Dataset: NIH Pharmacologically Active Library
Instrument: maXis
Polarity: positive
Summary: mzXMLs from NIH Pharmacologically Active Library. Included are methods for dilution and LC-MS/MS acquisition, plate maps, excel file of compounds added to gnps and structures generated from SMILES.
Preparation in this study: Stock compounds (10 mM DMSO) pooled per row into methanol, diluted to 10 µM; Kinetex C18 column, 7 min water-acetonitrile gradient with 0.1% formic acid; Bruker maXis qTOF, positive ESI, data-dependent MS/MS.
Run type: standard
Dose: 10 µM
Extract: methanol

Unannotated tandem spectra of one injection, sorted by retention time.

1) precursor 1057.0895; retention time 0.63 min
* 107.962[42]
* 133.978[10]
* 136.074[27]
* 413.273[23]
* 783.612[38]
* 840.418[11]
* 858.056[30]
* 875.048[21]
* 943.938[38]
* 943.987[100]
* 944.784[14]
* 945.004[36]
* 946.017[24]
* 950.323[14]
* 951.176[17]
* 956.746[19]
* 1001.983[36]

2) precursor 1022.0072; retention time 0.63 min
* 523.968[26]
* 565.738[30]
* 594.704[37]
* 763.577[35]
* 784.570[36]
* 789.635[45]
* 789.674[21]
* 792.882[10]
* 807.748[62]
* 829.616[37]
* 831.503[27]
* 842.600[30]
* 844.132[78]
* 864.014[5]
* 891.011[35]
* 934.017[26]
* 943.994[100]
* 944.070[50]
* 944.975[48]
* 944.989[23]
* 945.396[20]
* 1001.946[24]

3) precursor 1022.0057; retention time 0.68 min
* 209.080[17]
* 353.784[8]
* 395.033[5]
* 521.893[33]
* 659.427[50]
* 697.451[51]
* 722.718[27]
* 741.600[19]
* 749.671[36]
* 770.805[23]
* 797.895[23]
* 799.633[39]
* 843.727[21]
* 864.330[31]
* 943.994[100]
* 944.227[44]
* 944.992[26]
* 945.273[17]
* 946.810[15]
* 950.451[13]

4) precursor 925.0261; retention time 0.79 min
* 132.987[3]
* 166.027[3]
* 229.851[3]
* 255.124[3]
* 319.930[3]
* 321.928[13]
* 427.194[3]
* 441.993[3]
* 453.949[5]
* 454.909[3]
* 527.556[3]
* 545.950[3]
* 563.969[4]
* 565.969[10]
* 582.285[3]
* 635.854[3]
* 657.971[3]
* 676.004[4]
* 677.979[9]
* 678.967[4]
* 694.164[3]
* 789.987[13]
* 790.105[3]
* 791.003[7]
* 792.017[3]
* 922.005[100]
* 923.011[43]
* 923.137[3]

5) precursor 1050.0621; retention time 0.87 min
* 114.103[46]
* 129.050[100]
* 132.992[45]
* 181.977[5]
* 339.106[24]
* 341.202[32]
* 583.525[54]
* 614.643[33]
* 664.708[25]
* 677.967[26]
* 699.561[31]
* 725.031[12]
* 730.014[37]
* 730.659[25]
* 789.988[32]
* 797.614[28]
* 825.380[52]
* 854.964[33]
* 921.969[45]
* 922.102[13]
* 1007.953[20]
* 1029.042[9]

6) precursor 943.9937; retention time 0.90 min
* 97.936[30]
* 134.925[36]
* 191.161[5]
* 318.874[44]
* 336.823[40]
* 448.424[35]
* 450.969[44]
* 515.371[22]
* 535.108[40]
* 538.373[22]
* 633.252[49]
* 699.745[32]
* 702.048[23]
* 733.039[14]
* 737.930[15]
* 802.789[25]
* 830.001[39]
* 867.933[33]
* 902.007[24]
* 927.617[46]
* 927.980[13]
* 944.003[100]

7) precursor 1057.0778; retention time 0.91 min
* 136.070[57]
* 178.894[25]
* 205.048[22]
* 302.000[12]
* 483.814[13]
* 578.765[22]
* 596.710[21]
* 673.755[26]
* 715.630[24]
* 722.943[26]
* 746.677[27]
* 812.717[34]
* 843.820[19]
* 848.035[20]
* 870.591[17]
* 881.029[27]
* 881.754[15]
* 897.989[15]
* 922.006[26]
* 938.298[20]
* 943.060[26]
* 943.990[100]
* 944.035[33]
* 944.136[19]
* 944.993[36]
* 945.556[14]
* 946.039[16]
* 1039.957[14]

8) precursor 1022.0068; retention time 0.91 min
* 293.679[4]
* 498.867[38]
* 536.711[20]
* 565.076[26]
* 601.714[4]
* 627.665[14]
* 668.799[22]
* 682.795[14]
* 791.034[25]
* 818.652[41]
* 846.638[26]
* 943.781[15]
* 943.975[67]
* 944.001[100]
* 944.081[35]
* 944.161[11]
* 1004.992[40]

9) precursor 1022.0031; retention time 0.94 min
* 245.105[32]
* 464.232[5]
* 532.735[15]
* 540.740[31]
* 619.013[20]
* 647.760[32]
* 671.782[14]
* 693.001[22]
* 703.024[23]
* 762.797[8]
* 804.589[38]
* 808.602[14]
* 823.654[26]
* 854.021[27]
* 861.021[9]
* 944.003[100]
* 944.944[23]
* 945.001[28]
* 945.176[27]
* 973.627[25]
* 1011.894[23]

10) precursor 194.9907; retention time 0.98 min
* 103.050[40]
* 115.092[41]
* 133.068[36]
* 134.973[48]
* 138.947[100]
* 141.090[24]
* 165.065[50]
* 171.012[33]

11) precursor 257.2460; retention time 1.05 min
* 91.065[41]
* 99.011[38]
* 116.955[59]
* 120.934[49]
* 134.956[100]
* 139.001[42]
* 141.966[56]
* 150.913[42]
* 150.945[44]
* 161.133[41]

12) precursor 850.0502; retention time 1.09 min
* 136.069[21]
* 227.919[31]
* 359.949[26]
* 454.773[22]
* 500.665[33]
* 534.040[26]
* 549.761[31]
* 558.833[29]
* 564.976[28]
* 589.918[28]
* 634.916[21]
* 655.974[26]
* 656.033[20]
* 660.097[20]
* 662.262[17]
* 675.964[25]
* 676.985[39]
* 691.906[29]
* 730.567[30]
* 746.584[15]
* 794.581[38]
* 807.446[29]
* 808.014[100]
* 809.004[15]
* 809.061[28]
* 810.029[18]
* 810.834[18]
* 815.948[18]

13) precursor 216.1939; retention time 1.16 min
* 135.951[35]
* 136.070[100]
* 158.922[40]
* 161.904[39]
* 168.916[35]
* 176.932[53]
* 179.958[38]
* 194.962[51]
* 195.037[51]

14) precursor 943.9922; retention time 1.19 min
* 223.153[32]
* 401.937[27]
* 489.998[35]
* 498.485[37]
* 574.802[22]
* 599.616[26]
* 608.662[29]
* 641.876[46]
* 704.692[19]
* 717.409[31]
* 717.446[10]
* 720.707[21]
* 727.348[30]
* 759.134[4]
* 806.577[19]
* 812.722[19]
* 929.508[21]
* 930.820[14]
* 936.031[12]
* 943.992[100]

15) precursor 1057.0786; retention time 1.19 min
* 136.072[99]
* 137.069[26]
* 137.989[15]
* 138.050[26]
* 139.043[27]
* 235.959[30]
* 512.847[22]
* 538.054[26]
* 603.717[21]
* 607.695[25]
* 725.138[15]
* 753.835[17]
* 758.657[8]
* 813.238[3]
* 882.305[34]
* 930.267[10]
* 943.634[16]
* 943.879[15]
* 943.976[100]
* 944.919[17]
* 944.992[51]
* 945.986[22]
* 946.020[13]
* 946.029[21]
* 954.973[7]
* 975.926[26]
* 995.982[26]
* 1039.905[20]

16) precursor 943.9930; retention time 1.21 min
* 133.981[22]
* 135.001[29]
* 320.233[11]
* 350.169[23]
* 418.818[28]
* 451.498[39]
* 459.424[22]
* 472.801[34]
* 480.732[33]
* 561.273[9]
* 572.057[26]
* 590.329[9]
* 591.838[9]
* 613.671[32]
* 638.160[33]
* 656.287[16]
* 677.749[18]
* 682.373[31]
* 711.604[16]
* 744.997[18]
* 771.015[19]
* 782.592[19]
* 811.990[22]
* 828.648[26]
* 856.034[31]
* 891.867[11]
* 901.977[25]
* 943.999[100]

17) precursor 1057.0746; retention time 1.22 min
* 107.967[19]
* 132.900[23]
* 136.068[92]
* 137.079[23]
* 255.945[9]
* 264.078[9]
* 489.157[18]
* 504.788[9]
* 517.043[17]
* 631.035[11]
* 670.065[15]
* 699.829[26]
* 722.686[15]
* 783.199[8]
* 799.859[10]
* 806.984[17]
* 917.906[21]
* 919.215[12]
* 922.041[14]
* 922.996[12]
* 943.984[100]
* 944.105[25]
* 944.998[17]
* 945.408[12]
* 946.020[21]
* 960.906[18]
* 995.944[18]
* 1039.955[15]

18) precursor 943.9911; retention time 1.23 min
* 107.966[27]
* 133.978[23]
* 422.766[17]
* 442.500[30]
* 529.811[24]
* 552.297[23]
* 563.987[27]
* 644.743[15]
* 663.070[21]
* 685.048[4]
* 692.669[17]
* 694.683[10]
* 765.910[21]
* 785.389[26]
* 884.593[24]
* 926.894[7]
* 932.021[20]
* 933.985[14]
* 936.560[4]
* 942.160[12]
* 943.983[100]

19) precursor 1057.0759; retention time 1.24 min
* 107.962[14]
* 135.939[20]
* 136.073[41]
* 136.160[12]
* 137.074[14]
* 142.087[23]
* 226.938[17]
* 314.664[17]
* 353.263[14]
* 371.847[12]
* 597.935[8]
* 617.656[13]
* 642.677[14]
* 674.689[9]
* 690.994[9]
* 740.970[16]
* 820.696[12]
* 873.899[16]
* 925.119[11]
* 943.847[11]
* 943.983[100]
* 944.951[14]
* 945.007[34]
* 945.333[16]
* 946.025[14]
* 949.230[14]
* 977.878[9]
* 1049.593[14]

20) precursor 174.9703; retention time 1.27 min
* 106.988[55]
* 109.984[44]
* 110.003[34]
* 114.092[37]
* 136.983[29]
* 138.951[100]
* 156.966[42]
* 174.968[31]

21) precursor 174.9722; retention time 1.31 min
* 113.954[51]
* 130.029[43]
* 138.953[45]
* 156.961[35]
* 174.969[100]

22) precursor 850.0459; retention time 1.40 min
* 259.043[15]
* 320.917[27]
* 380.033[21]
* 408.874[25]
* 411.942[27]
* 415.014[53]
* 419.837[34]
* 420.017[15]
* 451.960[30]
* 491.965[27]
* 492.733[17]
* 537.539[4]
* 559.755[16]
* 577.750[34]
* 583.986[22]
* 595.680[25]
* 607.827[22]
* 622.698[25]
* 632.686[25]
* 646.736[32]
* 670.833[50]
* 670.874[10]
* 695.917[35]
* 807.996[100]
* 809.005[21]
* 809.145[11]

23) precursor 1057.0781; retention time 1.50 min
* 136.071[55]
* 136.164[6]
* 231.080[14]
* 511.550[9]
* 560.099[11]
* 634.229[10]
* 692.650[13]
* 717.617[15]
* 722.873[4]
* 724.597[13]
* 739.634[18]
* 872.624[11]
* 893.753[10]
* 908.481[4]
* 925.871[6]
* 936.366[13]
* 943.231[15]
* 943.998[100]
* 944.111[4]
* 944.594[13]
* 944.947[9]
* 944.999[32]
* 945.237[5]
* 945.965[15]
* 946.012[23]
* 949.188[13]
* 1039.929[11]
* 1044.391[8]

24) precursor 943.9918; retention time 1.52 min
* 107.969[26]
* 158.957[51]
* 403.350[22]
* 424.388[36]
* 424.967[8]
* 435.494[37]
* 436.870[28]
* 442.488[29]
* 459.198[18]
* 488.804[26]
* 494.236[17]
* 502.840[30]
* 509.930[17]
* 567.102[44]
* 654.829[19]
* 677.857[39]
* 767.751[38]
* 775.367[5]
* 795.664[33]
* 801.759[5]
* 805.198[34]
* 880.608[22]
* 885.926[36]
* 892.396[5]
* 892.960[42]
* 929.046[14]
* 943.993[100]

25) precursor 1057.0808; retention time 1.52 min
* 135.001[17]
* 135.052[14]
* 135.862[16]
* 136.071[57]
* 187.057[19]
* 462.822[12]
* 462.903[13]
* 532.564[16]
* 586.562[9]
* 697.944[23]
* 713.234[10]
* 717.136[10]
* 728.185[8]
* 728.341[10]
* 729.013[7]
* 736.037[9]
* 751.633[8]
* 906.309[5]
* 912.239[11]
* 943.998[100]
* 944.974[11]
* 945.946[14]
* 946.013[14]
* 946.926[7]
* 958.112[11]
* 964.339[9]
* 1038.916[11]
* 1039.917[11]

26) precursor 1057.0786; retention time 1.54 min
* 103.959[29]
* 136.071[48]
* 137.076[25]
* 154.087[24]
* 207.096[10]
* 427.227[15]
* 543.274[7]
* 551.031[16]
* 567.154[19]
* 643.642[22]
* 712.703[16]
* 797.805[11]
* 816.875[15]
* 840.839[18]
* 924.424[13]
* 932.113[11]
* 934.771[27]
* 944.000[100]
* 944.331[12]
* 944.839[8]
* 944.995[34]
* 945.904[18]
* 945.959[14]
* 946.002[18]
* 977.923[15]
* 1013.552[18]
* 1021.922[15]
* 1040.919[13]

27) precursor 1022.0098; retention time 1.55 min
* 171.064[30]
* 220.056[28]
* 315.930[34]
* 535.706[16]
* 538.945[14]
* 622.712[27]
* 673.919[26]
* 716.668[31]
* 749.611[23]
* 796.619[26]
* 811.247[23]
* 837.615[19]
* 844.074[26]
* 886.187[4]
* 902.013[29]
* 943.984[100]
* 944.992[14]

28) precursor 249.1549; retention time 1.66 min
* 135.084[43]
* 136.070[100]
* 137.970[34]
* 152.075[41]
* 152.955[61]
* 155.024[47]
* 162.937[49]
* 209.100[17]

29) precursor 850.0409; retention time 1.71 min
* 309.269[5]
* 370.858[43]
* 482.029[20]
* 502.948[34]
* 515.759[43]
* 543.938[23]
* 543.975[39]
* 568.715[35]
* 656.981[30]
* 668.639[40]
* 675.983[18]
* 750.472[23]
* 806.928[36]
* 808.001[100]
* 808.997[33]

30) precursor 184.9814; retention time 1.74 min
* 97.956[100]
* 98.959[38]
* 99.968[51]
* 100.951[38]
* 101.952[43]
* 114.957[23]
* 116.974[40]
* 118.964[54]
* 128.960[39]
* 130.954[55]
* 138.963[39]

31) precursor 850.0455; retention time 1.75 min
* 257.949[37]
* 276.913[29]
* 284.885[30]
* 342.918[19]
* 451.967[50]
* 454.141[28]
* 470.842[35]
* 474.881[40]
* 508.776[44]
* 518.710[31]
* 521.725[43]
* 524.953[39]
* 542.750[18]
* 567.809[38]
* 586.717[41]
* 588.758[29]
* 621.715[34]
* 645.623[31]
* 675.976[75]
* 677.661[51]
* 696.059[22]
* 751.640[27]
* 807.024[27]
* 808.008[100]
* 808.995[37]
* 810.312[27]
* 810.907[21]
* 811.287[27]

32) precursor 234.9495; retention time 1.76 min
* 90.905[100]
* 116.931[22]
* 132.898[27]
* 140.955[33]
* 150.962[34]
* 160.908[50]
* 170.045[13]
* 174.978[31]
* 183.907[38]
* 184.975[31]
* 216.938[33]
* 225.125[19]

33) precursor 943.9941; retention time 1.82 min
* 136.069[34]
* 253.106[21]
* 293.230[24]
* 407.221[27]
* 424.963[50]
* 485.167[23]
* 493.560[28]
* 535.070[21]
* 571.709[20]
* 589.700[28]
* 620.073[26]
* 657.935[24]
* 667.429[44]
* 683.054[21]
* 690.675[33]
* 707.733[18]
* 712.294[31]
* 750.548[20]
* 758.021[20]
* 770.699[21]
* 788.991[32]
* 790.821[7]
* 808.624[25]
* 902.975[22]
* 935.440[23]
* 943.988[100]

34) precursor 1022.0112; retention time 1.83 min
* 74.083[38]
* 215.886[36]
* 277.181[34]
* 540.744[30]
* 561.320[32]
* 587.898[27]
* 718.992[25]
* 750.673[31]
* 943.925[32]
* 943.963[100]
* 944.006[16]
* 944.035[17]
* 945.019[48]
* 947.012[38]
* 950.291[15]
* 951.003[19]
* 1008.944[17]

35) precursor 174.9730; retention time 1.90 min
* 138.950[100]
* 140.953[47]
* 150.967[46]
* 156.974[56]

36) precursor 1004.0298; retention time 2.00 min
* 428.973[33]
* 544.751[30]
* 553.978[47]
* 595.189[21]
* 612.159[29]
* 664.980[38]
* 680.942[5]
* 682.951[26]
* 796.266[27]
* 819.888[17]
* 850.825[41]
* 912.727[33]
* 943.992[100]
* 944.950[16]
* 945.017[17]

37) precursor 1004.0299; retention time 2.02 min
* 154.092[26]
* 239.162[5]
* 262.066[41]
* 422.725[14]
* 509.832[40]
* 531.715[30]
* 594.888[29]
* 650.102[31]
* 715.789[30]
* 748.777[26]
* 790.038[19]
* 809.677[15]
* 816.300[37]
* 836.107[28]
* 896.575[29]
* 943.781[24]
* 943.975[100]
* 944.047[32]
* 944.986[16]
* 975.000[43]

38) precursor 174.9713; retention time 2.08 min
* 104.950[25]
* 106.962[13]
* 106.993[100]
* 134.094[23]
* 138.951[69]

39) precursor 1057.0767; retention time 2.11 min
* 86.103[23]
* 133.985[20]
* 135.047[15]
* 136.073[38]
* 507.991[12]
* 712.598[11]
* 747.602[10]
* 774.058[11]
* 786.958[10]
* 793.544[12]
* 809.701[13]
* 814.744[16]
* 829.221[12]
* 831.016[6]
* 831.831[11]
* 836.608[10]
* 852.033[11]
* 859.585[10]
* 884.086[20]
* 888.969[15]
* 931.749[10]
* 943.992[100]
* 944.965[34]
* 944.988[11]
* 945.010[30]
* 949.728[15]
* 999.081[6]
* 1005.951[20]

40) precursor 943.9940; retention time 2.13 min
* 226.948[9]
* 449.048[29]
* 500.719[11]
* 603.067[19]
* 626.827[10]
* 638.814[7]
* 639.071[20]
* 668.886[20]
* 693.687[11]
* 770.474[5]
* 789.786[20]
* 803.009[18]
* 832.049[8]
* 835.831[15]
* 909.243[17]
* 943.991[100]

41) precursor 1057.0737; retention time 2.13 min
* 136.072[58]
* 137.076[13]
* 138.055[16]
* 622.698[10]
* 677.977[15]
* 756.751[12]
* 771.673[12]
* 806.272[10]
* 921.999[9]
* 922.054[14]
* 923.160[7]
* 940.928[7]
* 942.675[9]
* 943.996[100]
* 944.112[21]
* 944.969[12]
* 946.011[17]
* 946.645[5]
* 946.988[12]
* 947.215[8]
* 948.729[11]
* 949.379[9]
* 949.428[7]
* 961.190[18]
* 995.964[10]
* 1039.925[9]

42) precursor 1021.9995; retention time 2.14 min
* 131.005[28]
* 362.822[5]
* 388.343[5]
* 411.163[30]
* 528.343[5]
* 531.757[29]
* 549.756[29]
* 617.034[25]
* 698.966[36]
* 828.699[31]
* 840.603[21]
* 929.582[20]
* 943.951[36]
* 943.995[100]
* 944.087[24]
* 944.988[64]
* 946.596[17]
* 980.471[22]
* 1021.992[25]

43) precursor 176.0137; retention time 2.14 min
* 106.991[52]
* 114.088[29]
* 121.949[41]
* 143.936[4]
* 156.956[100]
* 157.958[28]

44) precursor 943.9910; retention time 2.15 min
* 159.183[2]
* 259.053[18]
* 386.474[23]
* 401.881[15]
* 407.872[6]
* 417.955[20]
* 447.826[16]
* 498.480[16]
* 528.196[23]
* 558.602[5]
* 595.170[14]
* 602.559[8]
* 606.964[5]
* 677.132[14]
* 691.654[14]
* 712.342[18]
* 722.611[20]
* 743.335[15]
* 782.659[20]
* 804.803[9]
* 817.848[10]
* 818.691[15]
* 943.990[100]

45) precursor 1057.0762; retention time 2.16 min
* 132.987[26]
* 136.073[66]
* 251.882[33]
* 351.944[24]
* 421.221[26]
* 595.029[22]
* 678.505[16]
* 718.619[20]
* 720.702[26]
* 783.678[16]
* 789.987[19]
* 822.854[25]
* 853.759[33]
* 864.230[28]
* 872.735[17]
* 912.096[46]
* 919.836[24]
* 921.576[23]
* 923.365[28]
* 942.039[25]
* 943.992[100]
* 944.011[95]
* 945.011[43]
* 945.090[28]
* 946.234[15]
* 947.008[30]
* 977.967[30]
* 995.925[20]

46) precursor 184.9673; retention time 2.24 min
* 97.967[33]
* 98.957[100]
* 101.940[37]
* 120.947[30]
* 126.893[28]
* 130.964[27]
* 138.959[30]
* 158.103[33]
* 158.193[15]
* 159.965[38]
* 169.066[28]
* 174.978[21]

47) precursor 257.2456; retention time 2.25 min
* 120.953[35]
* 128.974[36]
* 138.961[32]
* 156.072[28]
* 165.070[100]
* 168.916[39]
* 180.126[58]
* 184.961[44]
* 188.033[35]
* 193.925[59]
* 198.937[58]
* 201.136[51]
* 234.953[44]

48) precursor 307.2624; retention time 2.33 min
* 122.768[58]
* 193.080[80]
* 198.859[93]
* 214.934[100]
* 262.428[11]

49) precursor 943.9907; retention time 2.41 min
* 156.941[30]
* 158.955[34]
* 285.857[40]
* 408.359[44]
* 421.380[33]
* 433.482[29]
* 498.503[10]
* 498.983[7]
* 536.757[19]
* 564.692[39]
* 676.770[21]
* 701.963[29]
* 704.930[15]
* 726.618[14]
* 746.176[22]
* 773.731[37]
* 822.637[23]
* 840.043[22]
* 846.922[38]
* 871.577[15]
* 878.850[28]
* 901.320[34]
* 923.027[20]
* 943.987[100]

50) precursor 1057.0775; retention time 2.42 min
* 136.074[40]
* 136.092[17]
* 250.135[6]
* 346.925[17]
* 440.802[20]
* 542.129[11]
* 593.166[17]
* 696.794[18]
* 724.677[17]
* 831.039[20]
* 847.072[15]
* 851.126[6]
* 881.684[15]
* 921.993[11]
* 929.065[7]
* 943.695[13]
* 943.986[100]
* 944.154[13]
* 944.521[5]
* 944.996[21]
* 945.096[8]
* 946.000[16]
* 949.452[13]
* 999.987[9]
* 1027.982[14]

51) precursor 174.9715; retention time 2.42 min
* 138.950[100]
* 140.944[28]
* 156.955[39]
* 174.970[39]
